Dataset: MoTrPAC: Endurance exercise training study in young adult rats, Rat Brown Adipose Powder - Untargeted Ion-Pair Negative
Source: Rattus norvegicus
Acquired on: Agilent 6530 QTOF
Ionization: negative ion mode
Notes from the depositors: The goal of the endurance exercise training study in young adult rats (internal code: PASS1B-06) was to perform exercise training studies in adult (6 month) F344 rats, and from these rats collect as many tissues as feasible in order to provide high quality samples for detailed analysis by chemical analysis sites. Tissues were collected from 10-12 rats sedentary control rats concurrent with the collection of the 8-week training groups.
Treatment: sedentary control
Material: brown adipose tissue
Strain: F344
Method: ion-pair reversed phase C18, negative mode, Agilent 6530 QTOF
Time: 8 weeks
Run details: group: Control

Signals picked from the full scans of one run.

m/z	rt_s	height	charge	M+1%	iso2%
556.971	158	7.1e3	-	-	-
296.900	158	3.5e3	-	-	-
401.985	158	3.1e3	-	-	-
532.926	158	3.0e3	-	-	-
562.986	158	2.9e3	-	-	-
510.935	158	2.9e3	-	-	-
392.965	159	6.5e3	-	-	-
291.989	159	4.4e3	-	-	-
638.971	159	4.1e3	-	-	-
482.982	159	3.5e3	-	-	-
534.923	159	3.3e3	1	33	53
505.001	159	2.9e3	-	-	-
580.987	159	2.8e3	-	-	-
492.946	159	2.8e3	-	-	-
396.876	159	2.6e3	-	-	-
368.924	159	2.6e3	-	-	-
434.951	160	4.2e3	-	-	-
267.935	160	3.3e3	-	-	-
598.958	160	3.0e3	-	-	-
472.864	160	2.6e3	-	-	-
529.923	160	2.5e3	-	-	-
378.904	160	2.5e3	-	-	-
318.975	162	3.0e3	-	-	-
514.957	165	2.5e3	-	-	-
305.023	181	5.1e3	-	-	-
369.053	181	2.6e3	-	-	-
129.061	182	8.2e3	-	-	-
125.036	185	3.1e3	-	-	-
387.118	185	3.0e3	-	-	-
287.050	185	2.9e3	-	-	-
372.006	186	4.1e3	-	-	-
290.002	186	3.8e3	-	-	-
132.013	186	3.5e3	-	-	-
287.015	186	3.0e3	-	-	-
148.922	186	2.8e3	-	-	-
214.016	188	2.9e3	-	-	-
216.854	189	1.2e4	-	-	-
217.854	190	3.3e3	-	-	-
276.942	190	2.9e3	-	-	-
982.994	192	1.1e4	-	-	-
158.939	192	9.1e3	-	-	-
1079.940	192	9.0e3	-	-	-
965.999	192	7.0e3	-	-	-
1035.934	192	6.5e3	-	-	-
1155.974	192	6.0e3	-	-	-
1062.020	192	5.4e3	-	-	-
574.948	193	3.0e3	-	-	-
447.921	193	2.9e3	-	-	-
232.976	193	2.6e3	-	-	-
422.998	194	4.8e3	-	-	-
340.995	194	4.7e3	-	-	-
598.957	194	2.9e3	-	-	-
296.096	194	2.7e3	-	-	-
416.979	195	3.8e3	-	-	-
352.945	195	2.5e3	-	-	-
334.977	198	3.2e3	-	-	-
534.926	198	2.7e3	-	-	-
516.954	200	4.5e3	-	-	-
580.985	200	2.5e3	-	-	-
505.001	201	2.8e3	-	-	-
498.983	202	4.1e3	-	-	-
529.923	204	2.8e3	-	-	-
440.967	206	3.6e3	-	-	-
182.043	208	2.5e3	-	-	-
410.938	212	2.6e3	-	-	-
267.935	213	4.1e3	-	-	-
347.947	213	4.0e3	-	-	-
429.948	213	3.1e3	1	36	53
435.965	214	2.5e3	-	-	-
291.989	215	8.1e3	1	18	-
365.919	215	4.4e3	-	-	-
511.951	216	2.8e3	-	-	-
249.978	217	5.5e3	-	-	-
189.957	217	3.0e3	-	-	-
349.076	218	5.3e3	-	-	-
535.155	218	4.8e3	-	-	-
425.064	218	4.1e3	-	-	-
443.035	218	3.6e3	-	-	-
440.028	218	2.9e3	-	-	-
118.926	218	2.5e3	-	-	-
134.895	218	2.5e3	-	-	-
385.008	219	2.8e3	-	-	-
326.018	219	2.6e3	-	-	-
436.109	220	5.7e3	-	-	-
168.028	220	3.4e3	-	-	-
353.028	221	5.7e3	-	-	-
337.063	221	5.2e3	-	-	-
371.000	221	3.9e3	1	20	46
522.062	221	2.6e3	-	-	-
415.130	221	2.5e3	-	-	-
351.015	222	4.1e3	-	-	-
500.081	222	2.8e3	-	-	-
366.999	223	5.8e3	-	-	-
316.084	223	5.2e3	1	28	-
115.921	225	9.0e3	-	-	-
227.960	225	4.4e3	-	-	-
349.019	226	9.4e3	-	-	-
100.934	226	4.6e3	-	-	-
524.247	226	3.1e3	1	38	-
102.056	227	1.1e4	-	-	-
346.011	227	9.7e3	1	36	-
201.981	227	8.6e3	1	21	-
99.926	227	8.3e3	-	-	-
128.035	227	5.0e3	1	10	-
478.100	227	4.2e3	1	23	-
414.127	228	1.1e4	-	-	-
132.924	228	1.1e4	-	-	-
243.977	229	2.5e3	-	-	-
516.048	231	3.1e3	1	27	-
515.046	232	4.8e3	-	-	-
289.116	232	3.6e3	-	-	-
333.004	233	8.5e3	1	16	-
214.989	233	2.8e3	-	-	-
436.109	234	5.4e3	-	-	-
233.078	235	6.5e3	-	-	-
255.060	235	3.2e3	1	23	-
440.027	235	2.9e3	-	-	-
402.113	235	2.8e3	-	-	-
326.017	235	2.7e3	-	-	-
258.979	235	2.5e3	-	-	-
117.929	236	4.9e3	-	-	-
535.154	236	3.8e3	1	21	-
443.035	236	3.6e3	-	-	-
385.010	236	3.3e3	-	-	-
244.014	236	2.8e3	-	-	-
349.077	237	3.6e3	-	-	-
383.014	237	2.5e3	-	-	-
216.854	238	5.4e3	-	-	-
118.927	240	2.5e3	-	-	-
234.976	242	1.4e4	1	11	-
130.944	242	4.9e3	-	-	-
474.968	242	3.8e3	-	-	-
556.970	242	3.0e3	-	-	-
398.982	243	5.5e3	-	-	-
381.010	243	5.0e3	-	-	-
374.993	244	5.2e3	-	-	-
447.922	244	5.1e3	-	-	-
316.979	244	5.1e3	-	-	-
476.964	244	2.9e3	-	-	-
249.978	245	6.9e3	-	-	-
236.972	245	5.8e3	-	-	-
267.936	245	4.6e3	-	-	-
232.870	245	3.7e3	-	-	-
434.951	245	3.5e3	-	-	-
416.978	245	3.1e3	-	-	-
435.965	245	2.9e3	-	-	-
516.956	245	2.8e3	-	-	-
400.981	245	2.5e3	-	-	-
158.939	246	1.2e4	-	-	-
299.006	246	7.2e3	-	-	-
456.996	246	3.4e3	-	-	-
455.994	246	2.6e3	-	-	-
368.924	246	2.5e3	-	-	-
347.947	247	4.3e3	-	-	-
511.953	247	3.3e3	-	-	-
199.851	247	3.2e3	-	-	-
141.017	248	7.8e3	-	-	-
480.985	248	3.8e3	1	28	-
422.995	248	3.5e3	-	-	-
118.925	248	3.2e3	-	-	-
340.994	248	2.7e3	-	-	-
463.012	249	2.9e3	-	-	-
492.941	249	2.7e3	-	-	-
498.982	249	2.6e3	-	-	-
291.989	250	1.0e4	1	14	-
429.950	250	4.1e3	-	-	-
189.957	250	3.6e3	-	-	-
574.948	250	2.9e3	-	-	-
1037.930	251	3.7e3	-	-	-
529.925	251	3.7e3	-	-	-
392.965	252	4.2e3	-	-	-
124.008	252	2.7e3	-	-	-
365.919	253	6.7e3	-	-	-
367.916	253	2.6e3	-	-	-
229.998	255	5.2e3	-	-	-
244.963	257	3.0e3	-	-	-
303.015	258	6.3e3	-	-	-
442.069	258	3.9e3	1	25	-
309.031	258	3.0e3	-	-	-
472.999	259	4.4e3	-	-	-
643.982	259	2.5e3	1	54	-
320.987	260	1.3e4	1	13	43
100.934	260	6.8e3	-	-	-
88.041	260	3.3e3	-	-	-
415.122	260	3.1e3	1	26	-
639.974	260	2.7e3	1	31	50
324.997	260	2.6e3	-	-	-
99.926	261	1.3e4	-	-	-
143.976	261	1.3e4	1	18	-
125.965	261	6.5e3	1	17	-
622.001	261	4.4e3	-	-	-
636.965	261	3.0e3	1	45	-
458.034	262	2.7e3	-	-	-
471.042	265	3.7e3	-	-	-
486.007	265	3.2e3	-	-	-
502.002	265	2.6e3	-	-	-
322.040	267	4.3e3	-	-	-
368.964	267	4.1e3	-	-	-
295.030	267	3.5e3	-	-	-
165.005	268	1.2e4	-	-	-
